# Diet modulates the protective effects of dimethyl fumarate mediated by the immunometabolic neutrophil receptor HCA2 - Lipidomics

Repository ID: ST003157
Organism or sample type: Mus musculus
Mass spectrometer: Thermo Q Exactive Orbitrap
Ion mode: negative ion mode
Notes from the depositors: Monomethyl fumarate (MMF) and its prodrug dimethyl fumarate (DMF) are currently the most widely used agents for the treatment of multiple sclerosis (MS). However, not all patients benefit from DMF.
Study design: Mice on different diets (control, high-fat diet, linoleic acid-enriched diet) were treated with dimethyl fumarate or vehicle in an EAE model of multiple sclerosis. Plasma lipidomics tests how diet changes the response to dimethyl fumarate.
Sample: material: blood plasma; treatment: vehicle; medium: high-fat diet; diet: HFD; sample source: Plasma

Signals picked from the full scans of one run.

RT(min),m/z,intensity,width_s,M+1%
19.37,394.891,5.0e4,61,-
19.37,666.844,5.0e4,62,-
19.40,999.724,2.4e5,13,76
19.40,992.811,9.8e4,12,57
19.40,988.729,7.1e4,13,72
19.40,650.871,3.7e4,83,-
19.45,1019.830,7.3e4,27,31
19.45,1043.830,6.8e4,38,-
19.50,728.863,9.7e4,82,-
19.55,792.864,4.2e5,72,15
19.55,860.852,3.1e5,61,14
19.55,806.880,2.5e5,72,15
19.55,928.840,2.4e5,62,18
19.55,874.868,2.1e5,59,16
19.55,714.848,2.0e5,75,15
19.55,942.856,1.7e5,61,18
19.55,782.836,1.6e5,90,12
19.55,996.828,1.6e5,62,19
19.55,850.823,1.3e5,72,14
19.55,918.811,1.1e5,64,21
19.55,1010.845,1.1e5,64,-
19.55,796.851,9.2e4,74,-
19.55,932.827,7.8e4,68,17
19.55,986.800,7.6e4,92,-
19.55,864.839,7.5e4,62,17
19.55,1078.832,7.0e4,82,23
19.55,741.867,6.8e4,166,-
19.55,809.855,6.2e4,76,40
19.55,888.884,6.1e4,61,17
19.55,834.853,5.9e4,57,-
19.55,1000.815,5.9e4,79,-
19.55,1054.785,5.6e4,70,-
19.55,902.841,5.3e4,61,-
19.55,1117.893,4.8e4,30,-
19.55,712.892,4.5e4,75,-
19.55,762.854,4.4e4,62,-
19.55,1024.861,4.1e4,64,-
19.55,970.828,3.9e4,59,-
19.55,830.843,3.9e4,69,-
19.55,916.857,3.8e4,59,-
19.59,766.864,7.3e4,62,-
19.59,820.896,6.4e4,69,-
19.59,1132.804,6.0e4,68,-
19.59,890.833,5.6e4,10,-
19.59,956.873,5.1e4,64,-
19.59,877.843,4.5e4,92,-
19.59,848.869,3.9e4,70,-
19.59,772.809,3.8e4,72,-
19.62,598.856,5.2e4,112,-
19.62,565.558,3.7e4,123,-
19.66,316.948,1.7e5,60,7
19.66,398.952,4.3e4,63,-
19.66,469.914,4.0e4,55,-
19.66,1118.897,3.8e4,24,40
19.71,1044.840,1.1e5,26,65
19.71,673.879,9.1e4,165,23
19.71,698.876,8.8e4,68,-
19.71,684.918,8.2e4,38,20
19.71,752.907,7.6e4,60,-
19.71,701.103,7.2e4,63,-
19.71,564.938,7.1e4,57,-
19.71,769.090,6.1e4,60,35
19.71,862.687,5.4e4,11,-
19.71,582.882,4.3e4,55,-
19.71,595.861,4.0e4,40,-
19.75,724.877,6.0e5,75,14
19.75,602.915,5.1e5,60,13
19.75,534.927,4.1e5,60,11
19.75,452.924,4.0e5,63,9
19.75,670.904,3.9e5,58,15
19.75,578.870,3.0e5,55,9
19.75,738.892,3.0e5,75,13
19.75,646.859,2.6e5,60,-
19.75,510.882,2.2e5,60,9
19.75,384.936,1.8e5,60,7
19.75,466.939,1.7e5,63,-
19.75,537.902,1.1e5,58,-
19.75,616.930,1.1e5,60,-
19.75,605.891,1.1e5,169,-
19.75,592.886,1.1e5,55,-
19.75,660.875,9.6e4,62,-
19.75,630.888,9.6e4,36,-
19.75,648.856,8.4e4,38,-
19.75,524.898,7.2e4,60,-
19.75,632.926,7.1e4,40,24
19.75,548.943,6.9e4,61,-
19.75,442.895,6.3e4,60,-
19.75,562.900,5.9e4,55,-
19.75,700.915,5.2e4,173,-
19.75,837.080,5.0e4,98,-
19.75,496.950,4.8e4,63,-
19.75,636.831,4.7e4,36,-
19.75,568.841,4.6e4,36,-
19.75,619.906,4.4e4,64,-
19.75,626.876,4.2e4,58,-
19.75,780.880,4.2e4,85,-
19.75,694.866,4.2e4,64,-
19.75,687.895,4.0e4,72,-
19.75,551.918,4.0e4,55,-
19.75,604.872,3.9e4,55,-
19.75,768.903,3.8e4,166,-
19.90,533.531,7.7e4,11,-
19.90,1046.853,6.3e4,28,-
19.90,1070.853,4.4e4,14,58
19.94,1092.905,9.1e4,16,-
19.94,976.838,6.8e4,11,72
19.94,994.824,4.3e4,17,-
19.98,1118.922,4.5e4,11,-
20.03,633.115,8.4e4,66,-
20.03,1066.890,8.2e4,8,81
20.07,704.818,4.2e4,11,-
20.07,1047.858,4.0e4,28,34
20.07,306.919,3.9e4,19,-
20.07,330.964,3.7e4,61,-
20.12,676.397,8.1e4,16,-
20.12,970.848,7.2e4,8,56
20.12,1187.895,7.1e4,22,64
20.12,704.428,5.4e4,13,-
20.12,678.395,4.0e4,16,-
20.12,1255.881,3.8e4,19,89
20.17,1119.907,2.3e5,25,76
20.17,339.201,1.0e5,580,24
20.17,1451.995,5.6e4,35,86
20.17,1425.980,5.4e4,19,84
20.17,1068.882,3.9e4,25,34
20.17,1399.965,3.9e4,16,77
20.21,1093.893,1.5e5,29,73
20.21,1161.882,4.1e4,27,75
20.21,946.844,3.9e4,14,48
20.21,519.150,3.8e4,113,-
20.39,978.851,3.0e5,21,69
20.39,925.752,2.2e5,10,63
20.39,1390.052,1.1e5,16,71
20.39,899.736,7.3e4,10,56
20.39,975.766,5.4e4,10,80
20.39,593.589,4.1e4,80,42
20.47,952.836,2.6e5,10,73
20.47,438.099,1.3e5,10,-
20.47,1094.920,1.3e5,11,-
20.47,352.854,1.2e5,10,-
20.47,686.426,1.0e5,13,44
20.47,428.070,1.0e5,10,-
20.47,714.457,9.6e4,13,45
20.47,420.841,9.1e4,16,-
20.47,676.397,8.6e4,10,-
20.47,704.428,7.3e4,13,52
20.47,503.882,6.5e4,13,-
20.47,742.489,5.6e4,13,56
20.47,658.394,5.0e4,10,-
20.47,648.365,4.6e4,16,-
20.47,666.368,4.3e4,13,-
20.47,435.894,4.0e4,13,-
20.47,367.907,4.0e4,10,-
20.47,694.400,3.7e4,19,-
20.52,954.849,2.1e5,19,57
20.52,996.822,5.8e4,17,-
20.52,1107.907,5.7e4,29,75
20.52,632.925,4.8e4,14,-
20.52,752.905,4.8e4,14,-
20.52,409.311,4.1e4,115,36
20.52,986.795,4.0e4,17,-
20.57,656.886,4.9e5,14,11
20.57,602.914,3.9e5,17,10
20.57,534.926,3.6e5,17,10
20.57,452.923,3.4e5,17,8
20.57,724.874,3.1e5,17,12
20.57,670.902,2.4e5,14,12
20.57,578.870,2.1e5,17,10
20.57,928.836,2.1e5,14,55
20.57,510.882,1.9e5,17,-
20.57,792.861,1.8e5,17,13
20.57,738.889,1.5e5,17,14
20.57,646.857,1.5e5,17,-
20.57,378.154,1.4e5,17,37
20.57,384.936,1.4e5,17,-
20.57,316.948,1.4e5,17,-
20.57,714.845,1.2e5,17,-
20.57,860.849,1.1e5,17,-
20.57,806.877,1.1e5,17,-
20.57,565.126,9.9e4,17,26
20.57,429.151,9.2e4,99,23
20.57,874.865,8.1e4,17,-
20.57,633.114,8.1e4,17,28
20.57,1427.995,8.0e4,19,88
20.57,592.885,7.9e4,17,-
20.57,616.930,7.8e4,17,-
20.57,1454.010,7.7e4,24,90
20.57,605.889,7.6e4,14,-
20.57,537.901,6.9e4,17,-
20.57,782.833,6.7e4,17,-
20.57,701.102,6.7e4,17,-
20.57,660.873,6.2e4,14,-
20.57,524.897,6.1e4,17,-
20.57,561.562,5.8e4,8,36
20.57,512.879,5.8e4,17,-
20.57,442.894,5.7e4,17,-
20.57,918.807,5.4e4,17,-
20.57,728.861,5.4e4,17,-
20.57,630.887,5.3e4,17,-
20.57,684.917,5.2e4,17,-
